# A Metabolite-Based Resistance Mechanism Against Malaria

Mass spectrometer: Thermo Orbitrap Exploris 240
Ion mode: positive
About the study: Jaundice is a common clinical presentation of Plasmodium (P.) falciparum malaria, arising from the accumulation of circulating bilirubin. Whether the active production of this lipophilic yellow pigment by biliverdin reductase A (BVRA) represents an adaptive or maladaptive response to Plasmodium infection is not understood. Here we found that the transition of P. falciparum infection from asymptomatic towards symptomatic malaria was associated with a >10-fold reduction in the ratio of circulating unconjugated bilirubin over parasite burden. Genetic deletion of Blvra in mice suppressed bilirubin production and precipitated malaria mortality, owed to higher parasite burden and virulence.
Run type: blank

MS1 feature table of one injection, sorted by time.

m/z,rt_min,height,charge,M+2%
184.1441,4.90,2.4e4,-,-
402.2326,4.90,1.2e4,-,-
297.0108,4.90,1.2e4,-,-
342.3108,4.92,2.9e4,-,-
212.1060,4.92,2.7e4,-,-
198.1597,4.92,2.7e4,-,-
399.1245,4.92,2.6e4,-,-
501.3622,4.92,1.9e4,-,-
275.0289,4.92,1.8e4,-,-
332.3188,4.92,1.5e4,-,-
231.0835,4.92,1.4e4,-,-
430.3631,4.92,1.3e4,-,-
468.3750,4.92,1.2e4,-,-
702.5349,4.92,1.1e4,-,-
77.0425,4.92,1.0e4,-,-
218.9778,4.92,1.0e4,-,-
197.1281,4.92,1.0e4,-,-
686.1996,4.92,9.5e3,-,-
172.1014,4.93,4.5e4,-,-
232.0438,4.93,2.4e4,-,-
172.1150,4.93,2.0e4,-,-
196.1059,4.93,2.0e4,-,-
343.2949,4.93,1.4e4,-,-
354.3109,4.93,1.3e4,-,-
454.3730,4.93,1.2e4,-,-
214.1798,4.93,1.2e4,-,-
258.1695,4.93,1.1e4,-,-
568.3865,4.93,1.1e4,-,-
438.3416,4.93,9.9e3,-,-
312.2529,4.93,9.6e3,-,-
204.1127,4.93,9.5e3,-,-
142.0972,4.95,3.1e4,-,-
156.1129,4.95,2.6e4,-,-
302.9560,4.95,1.2e4,-,-
142.1224,4.95,1.2e4,-,-
102.0547,4.95,1.0e4,-,-
615.4859,4.95,9.8e3,-,-
170.1285,4.96,1.6e4,-,-
186.1121,4.96,1.1e4,-,-
546.3732,4.96,1.0e4,-,-
148.0966,4.98,3.5e4,-,-
253.1278,4.98,1.4e4,-,-
211.1437,4.98,1.2e4,-,-
708.4927,4.99,4.1e4,-,-
254.2667,4.99,1.2e4,-,-
396.3313,4.99,1.1e4,-,-
194.1172,5.01,1.0e5,-,-
179.0634,5.02,1.0e4,-,-
421.3347,5.02,9.5e3,-,-
230.2474,5.04,9.7e3,-,-
500.3783,5.04,9.4e3,-,-
204.1226,5.07,2.4e4,-,-
284.2943,5.07,1.1e4,-,-
394.3157,5.07,9.6e3,-,-
245.1137,5.07,9.5e3,-,-
91.1066,5.09,1.4e4,-,-
169.1332,5.09,1.4e4,-,-
177.1127,5.10,1.2e4,-,-
384.7714,5.10,1.1e4,-,-
225.1957,5.10,1.1e4,-,-
225.1594,5.10,9.9e3,-,-
124.0867,5.12,7.0e4,-,-
87.0914,5.12,5.8e4,-,-
131.0813,5.12,5.7e4,-,-
81.0445,5.12,3.3e4,-,-
126.1023,5.12,2.7e4,-,-
244.1539,5.12,1.7e4,-,-
273.0394,5.12,1.6e4,-,-
156.0765,5.12,1.2e4,-,-
295.0212,5.12,1.2e4,-,-
229.2715,5.12,1.0e4,-,-
199.0565,5.12,9.8e3,-,-
194.1171,5.13,1.2e5,-,-
284.0657,5.13,1.0e4,-,-
141.1230,5.15,1.4e4,-,-
310.2301,5.15,1.3e4,-,-
272.0416,5.15,1.3e4,-,-
333.1500,5.15,1.2e4,-,-
420.2697,5.15,1.2e4,-,-
279.9974,5.15,1.1e4,-,-
351.3292,5.15,9.7e3,-,-
541.4494,5.15,9.7e3,-,-
282.0703,5.16,2.8e4,-,-
185.1281,5.16,1.1e4,-,-
210.1123,5.19,2.0e4,-,-
194.1172,5.21,1.2e5,-,-
332.3434,5.21,1.5e4,-,-
210.1120,5.24,1.6e4,-,-
236.1641,5.24,9.4e3,-,-
71.0602,5.26,1.2e4,-,-
117.0656,5.26,1.0e4,-,-
109.0758,5.26,1.0e4,-,-
87.0915,5.27,1.1e5,-,-
124.0867,5.27,8.4e4,-,-
131.0813,5.27,8.1e4,-,-
126.1023,5.27,4.4e4,-,-
393.3385,5.27,3.2e4,-,-
103.0863,5.27,3.1e4,-,-
81.0445,5.27,3.0e4,-,-
86.0836,5.27,1.5e4,-,-
156.0764,5.27,1.3e4,-,-
123.9405,5.27,1.2e4,-,-
130.0972,5.27,1.0e4,-,-
224.1277,5.27,9.5e3,-,-
178.0351,5.29,1.1e4,-,-
354.2480,5.30,1.0e4,-,-
288.1571,5.32,1.0e4,-,-
141.1132,5.35,1.2e4,-,-
179.0634,5.38,9.8e3,-,-
139.9144,5.43,2.1e4,-,-
345.1332,5.43,1.2e4,-,-
124.0867,5.44,7.9e4,-,-
144.1016,5.44,2.7e4,-,-
385.2983,5.44,1.0e4,-,-
327.2008,5.46,1.0e4,-,-
201.1594,5.47,1.1e4,-,-
524.3602,5.49,1.5e4,-,-
333.2994,5.49,9.9e3,-,-
265.1642,5.50,9.9e3,-,-
98.0598,5.50,9.7e3,-,-
224.1278,5.52,1.0e4,-,-
243.2791,5.53,2.9e4,-,-
94.0649,5.53,1.9e4,-,-
388.3163,5.55,5.5e4,-,-
368.2192,5.55,2.6e4,-,-
114.8925,5.55,1.1e4,-,-
199.0566,5.55,1.1e4,-,-
722.5081,5.57,1.8e4,-,-
332.3175,5.57,1.5e4,-,-
273.0395,5.57,1.3e4,-,-
194.8545,5.57,1.2e4,-,-
272.0416,5.57,1.1e4,-,-
245.1856,5.57,1.1e4,-,-
403.2909,5.57,9.8e3,-,-
112.8955,5.58,3.3e4,-,-
331.1177,5.58,3.2e4,-,-
170.1285,5.58,1.2e4,-,-
120.1017,5.60,5.6e4,-,-
138.1218,5.60,2.7e4,-,-
241.0439,5.60,2.0e4,-,-
141.1230,5.60,1.5e4,-,-
91.1067,5.60,1.5e4,-,-
356.3265,5.60,1.0e4,-,-
375.3041,5.61,2.7e4,-,-
278.9996,5.61,1.5e4,-,-
284.0658,5.61,1.0e4,-,-
179.0634,5.61,9.4e3,-,-
282.0703,5.63,2.7e4,-,-
291.0836,5.63,1.5e4,-,-
222.1121,5.63,1.1e4,-,-
420.2698,5.63,9.6e3,-,-
272.2329,5.64,3.1e4,-,-
721.5054,5.64,2.9e4,-,-
150.1122,5.64,1.9e4,-,-
279.9975,5.64,1.8e4,-,-
351.3292,5.64,1.1e4,-,-
161.1282,5.66,1.2e4,-,-
124.0867,5.72,4.8e4,-,-
131.0812,5.72,3.1e4,-,-
71.0602,5.72,1.1e4,-,-
122.9243,5.74,1.0e4,-,-
332.3183,5.75,1.5e4,-,-
233.0782,5.86,5.1e4,-,-
271.8526,5.86,1.4e4,-,-
299.1820,5.86,1.2e4,-,-
76.0755,5.87,5.1e4,-,-
79.9895,5.89,3.1e4,-,-
139.0499,5.90,2.1e4,-,-
315.1562,5.94,1.2e4,-,-
332.3201,5.97,1.4e4,-,-
288.1571,5.97,1.1e4,-,-
176.9516,6.00,1.4e4,-,-
270.1906,6.00,1.1e4,-,-
142.1224,6.03,9.8e3,-,-
152.0703,6.06,1.7e4,-,-
169.0968,6.08,1.1e4,-,-
546.3731,6.09,9.9e3,-,-
218.9778,6.12,1.7e4,-,-
156.0755,6.18,1.1e4,-,-
248.9659,6.20,2.1e4,-,-
296.9505,6.20,1.9e4,-,-
254.9886,6.20,1.3e4,-,-
430.3630,6.20,9.6e3,-,-
158.0676,6.22,6.3e4,-,-
212.1059,6.22,2.9e4,-,-
258.9947,6.22,2.2e4,-,-
60.0555,6.22,2.1e4,-,-
259.9923,6.22,2.0e4,-,-
389.3196,6.22,1.3e4,-,-
385.2983,6.22,1.1e4,-,-
157.0712,6.22,1.0e4,-,-
138.0483,6.23,8.8e4,-,-
257.9969,6.23,4.4e4,-,-
155.0748,6.23,2.6e4,-,-
402.9439,6.23,1.3e4,-,-
368.0539,6.23,1.2e4,-,-
280.9765,6.23,1.2e4,-,-
255.0134,6.23,1.1e4,-,-
216.0095,6.23,1.1e4,-,-
187.1073,6.23,1.0e4,-,-
